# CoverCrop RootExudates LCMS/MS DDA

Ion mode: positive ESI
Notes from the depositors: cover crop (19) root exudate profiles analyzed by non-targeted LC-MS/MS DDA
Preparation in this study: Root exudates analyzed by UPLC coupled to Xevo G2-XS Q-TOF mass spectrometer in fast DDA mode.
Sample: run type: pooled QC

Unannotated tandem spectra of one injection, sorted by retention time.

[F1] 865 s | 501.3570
strong (20-100%) | 89.0640 147.0648 149.0945 162.9392 165.0347 245.1420 277.1587 295.1703 295.1837 299.1964 359.2662 425.0209 428.2413 456.2345

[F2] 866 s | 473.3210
strong (20-100%) | 203.0609 315.1656 361.1918 377.2126 390.9506 399.2870 445.1899 446.2343 446.2729

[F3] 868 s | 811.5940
strong (20-100%) | 811.5991
weak (0-20%) | 133.0874 365.1877 487.3250 554.0860 795.4893

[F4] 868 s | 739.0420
strong (20-100%) | 267.1690 701.4782

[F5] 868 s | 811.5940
strong (20-100%) | 811.6015
weak (0-20%) | 216.0836 357.1906 538.3689 567.4042 568.8807 729.0085 757.0133

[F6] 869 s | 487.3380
strong (20-100%) | 133.0835 357.1429

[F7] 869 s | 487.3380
strong (20-100%) | 203.0672 233.1055 259.1220 331.2025 334.2842 385.1725 404.9720 447.3413 459.3009 469.2098

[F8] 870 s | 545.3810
strong (20-100%) | 211.0656 213.1039 372.3882 377.2220 464.7813 527.2988 529.3792

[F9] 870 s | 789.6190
strong (20-100%) | 789.6238
weak (0-20%) | 78.9746 245.1953 369.3720 435.3129 487.2404 506.3487 708.9453 776.3451

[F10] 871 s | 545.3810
strong (20-100%) | 267.0147 545.3734
weak (0-20%) | 291.1458 405.6669 505.0756

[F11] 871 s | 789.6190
strong (20-100%) | 640.9167 789.6188
weak (0-20%) | 297.2807 329.9466 385.3036 460.3265 465.3387 501.2801 666.0829 734.4998 745.7778

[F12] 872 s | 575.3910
strong (20-100%) | 498.3452 547.4056 575.3860
weak (0-20%) | 490.3300 548.3187

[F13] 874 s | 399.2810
strong (20-100%) | 82.9416 122.0886 150.0673 150.0949 193.0805 222.1195 250.2866 252.0862 280.1561 315.1629 340.9966 358.0333 381.2204

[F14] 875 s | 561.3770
strong (20-100%) | 259.0815 283.2692 418.1982 439.8256 449.1982 480.9427 488.3144 493.8186 516.4177

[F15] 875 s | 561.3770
strong (20-100%) | 161.0133 217.1167 247.1315 392.0735 392.1559 439.8090 477.2130 490.3224 543.4936

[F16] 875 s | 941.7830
strong (20-100%) | 941.7701
weak (0-20%) | 250.9015 523.3393 545.0099 621.4247 714.6396 721.7003 818.0297 852.5901 857.7777 912.6804

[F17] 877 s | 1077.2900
strong (20-100%) | 1077.2778
weak (0-20%) | 369.3713 370.8052 447.1235 884.1380 963.1228

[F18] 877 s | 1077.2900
strong (20-100%) | 374.1021 1077.2874
weak (0-20%) | 295.1021 361.0511 432.0961 563.7867 737.8757 760.3450 856.9684 874.2106 1032.8365 1033.5300

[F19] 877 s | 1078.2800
strong (20-100%) | 1078.2661 1078.2930
weak (0-20%) | 226.9501 317.2308 371.1093 700.4943 810.4689 990.1756 1043.2382

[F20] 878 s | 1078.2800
strong (20-100%) | 221.0888 223.0841 302.0810 466.8761 507.0954 535.6526 671.0187 815.6257 851.3728 871.4897 899.0363 963.2783 1047.5781 1059.2941

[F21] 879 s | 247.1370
strong (20-100%) | 124.0824 124.0884
weak (0-20%) | 107.0598 118.9519 141.0106 148.0840 148.0921 201.0499 202.0632 207.0242 207.0374

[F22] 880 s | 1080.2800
strong (20-100%) | 760.6042 939.9262 1034.8853 1063.0479

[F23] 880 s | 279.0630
strong (20-100%) | 201.0466
weak (0-20%) | 202.0518

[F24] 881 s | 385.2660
strong (20-100%) | 207.1073 301.1465 328.0005 385.2632
weak (0-20%) | 117.9525 175.0334 215.1410 254.1180 273.1105 285.1047 295.1016 351.1767

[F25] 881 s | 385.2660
strong (20-100%) | 95.0429 243.0683 285.1427 300.1846 326.0116 344.2327 357.2010 385.2613

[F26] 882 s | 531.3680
strong (20-100%) | 191.1408 192.9416 215.0435 225.0226 374.1186

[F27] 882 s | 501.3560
strong (20-100%) | 133.0643 134.0750 135.0772 135.0846 182.0960 265.9698 277.1599 277.1735 291.0555 295.1727 315.1031 352.1928 367.1796

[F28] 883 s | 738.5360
strong (20-100%) | 135.0862 257.3056 672.4489 725.7233

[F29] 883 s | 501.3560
strong (20-100%) | 135.0760 135.0830 179.0050 295.1739 318.0261 332.9911 333.2074

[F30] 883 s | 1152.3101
strong (20-100%) | 91.0242 224.0651 335.1306 408.8415 429.2187 646.9103 650.7639 695.0627 1101.2494 1134.2843

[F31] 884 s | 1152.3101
strong (20-100%) | 297.0954 335.0486 623.4676 925.9155 1025.9293 1071.0201 1071.3003

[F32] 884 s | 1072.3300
strong (20-100%) | 355.0699 356.0686 371.1044 445.1225
weak (0-20%) | 223.0651 281.0558 282.0513 341.0215 372.0987 429.0795 429.1013 503.1093 519.1378 1038.2917

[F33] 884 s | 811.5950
strong (20-100%) | 811.5974
weak (0-20%) | 233.1690 261.9733 392.0437 405.0851 465.0285 596.3387 684.0184 727.8281 794.6999 796.6673

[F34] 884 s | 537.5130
strong (20-100%) | 281.2932 282.2799 299.3022
weak (0-20%) | 270.1549 281.3069 300.3072 318.9317 322.0413 341.1588 447.2970 483.2685

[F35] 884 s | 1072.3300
strong (20-100%) | 281.0493 355.0728 371.0986 371.1162 429.1004 430.0909 445.1251 503.1104
weak (0-20%) | 297.0963 357.0719 372.1043 503.0908 800.1973 1038.2767

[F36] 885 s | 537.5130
strong (20-100%) | 281.2958 282.2780 299.3072
weak (0-20%) | 133.0883 253.2726 256.2706 282.3102 283.2777 310.3129 371.1469 383.1706

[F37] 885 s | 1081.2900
strong (20-100%) | 1081.3009
weak (0-20%) | 725.9651 860.1713 900.9595

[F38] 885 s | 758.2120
strong (20-100%) | 221.0854 281.0497 281.0598 282.0551 429.0769 429.0928 503.1128 758.2124
weak (0-20%) | 147.0716 268.0054 341.0128 346.9009 356.0688 504.1077

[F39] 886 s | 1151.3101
strong (20-100%) | 157.1192 281.0483 371.0973 447.1206 447.9752 868.1426 874.5325 1010.0536 1084.9830

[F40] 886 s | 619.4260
strong (20-100%) | 376.0331 559.5108 619.4175
weak (0-20%) | 211.1045 317.1090 323.1980 417.1492 421.0642 536.9832 538.9440 592.0963

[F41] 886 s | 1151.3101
strong (20-100%) | 1151.2966
weak (0-20%) | 357.0891 371.0967 371.1107 445.1045 707.7640 764.8468 863.9499 901.4868 970.6735 1070.9440 1082.9126 1116.2708 1131.3958

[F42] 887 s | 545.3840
strong (20-100%) | 267.1854 337.0621 345.1574 372.0640 380.9283 395.2669 441.9734 442.1311 454.2815 456.1622 459.0413 505.1836

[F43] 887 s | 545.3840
strong (20-100%) | 545.3901
weak (0-20%) | 80.0216 165.0893 231.0660 306.1617 387.7949 463.2143 464.1763 500.3146

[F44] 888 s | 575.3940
strong (20-100%) | 135.0455 240.0403 241.1178 260.0948 273.1503 278.0647 312.0456 372.0269 547.4430 548.3514

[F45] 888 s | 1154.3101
strong (20-100%) | 358.0873 857.7509 1086.2742

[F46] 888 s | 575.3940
strong (20-100%) | 104.1058 225.0680 233.1161 288.1613 316.1382 320.9730 410.2627 419.4133 421.1571 491.2741 539.2321

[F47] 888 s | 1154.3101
strong (20-100%) | 100.1109 341.1903 578.9865

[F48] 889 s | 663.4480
strong (20-100%) | 369.1352 551.3120 552.3295 607.4001 663.4470
weak (0-20%) | 240.8609 270.9883 304.1699 417.2567 488.2313 551.3337 574.4924 608.3934

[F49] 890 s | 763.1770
strong (20-100%) | 763.1816
weak (0-20%) | 203.0608 222.9326 244.1597 255.2735 284.0608 343.0228 359.0734 370.2963 592.1041 620.0074 671.4555 679.4196 695.0606

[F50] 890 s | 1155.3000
strong (20-100%) | 1155.3020
weak (0-20%) | 100.1125 729.1780 808.9383 1150.0903

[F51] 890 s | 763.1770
strong (20-100%) | 763.1819
weak (0-20%) | 107.0707 284.0539 330.9530 411.2616 434.0973 507.0925 507.1055 508.1054 562.4512 583.9392 620.0371 633.4742 679.4849

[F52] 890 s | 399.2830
strong (20-100%) | 122.0974 138.0920 227.0879 255.1134 271.1977 292.1097 315.1106 324.0908 392.0004

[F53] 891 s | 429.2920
strong (20-100%) | 175.9557 184.1302 213.1696 251.9999 372.2415 387.2343 389.2283 429.2954

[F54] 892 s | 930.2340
strong (20-100%) | 930.2261
weak (0-20%) | 208.8862 231.0966 339.9612 344.0093 353.2359 358.0699 378.3583 641.1618 710.2178 844.7491 848.9532 909.7487

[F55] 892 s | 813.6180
strong (20-100%) | 813.6172
weak (0-20%) | 383.2104 512.3876 525.0085 531.3520 577.0172 592.4606 596.5318 641.5314 670.9961 698.7740 728.5789 761.9302

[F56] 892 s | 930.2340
strong (20-100%) | 930.2263
weak (0-20%) | 249.1541 359.0763 423.2592 448.1301 477.3889 672.9664 679.4214 689.4865 728.2540 731.3551

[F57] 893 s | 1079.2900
strong (20-100%) | 1079.2994
weak (0-20%) | 388.1070 584.5134 625.0070 801.5009 841.9630 962.7176 1045.2675 1061.9144

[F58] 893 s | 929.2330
strong (20-100%) | 929.2256
weak (0-20%) | 196.0564 312.2633 357.0583 430.1830 432.0797 450.1048 772.6102 844.8765 864.5872 884.6348 884.7086 889.9379 895.7584

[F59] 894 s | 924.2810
strong (20-100%) | 355.0726 371.1010 372.1046 429.0885 445.1127 446.1240
weak (0-20%) | 223.0622 281.0488 281.0612 341.0181 372.1181 430.0923 445.1347 491.0623

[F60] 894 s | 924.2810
strong (20-100%) | 355.0683 371.1038 429.0821 430.0919 445.1235
weak (0-20%) | 281.0565 297.0862 356.0716 356.0851 369.1302 372.1085 372.1288 429.0977 446.1095
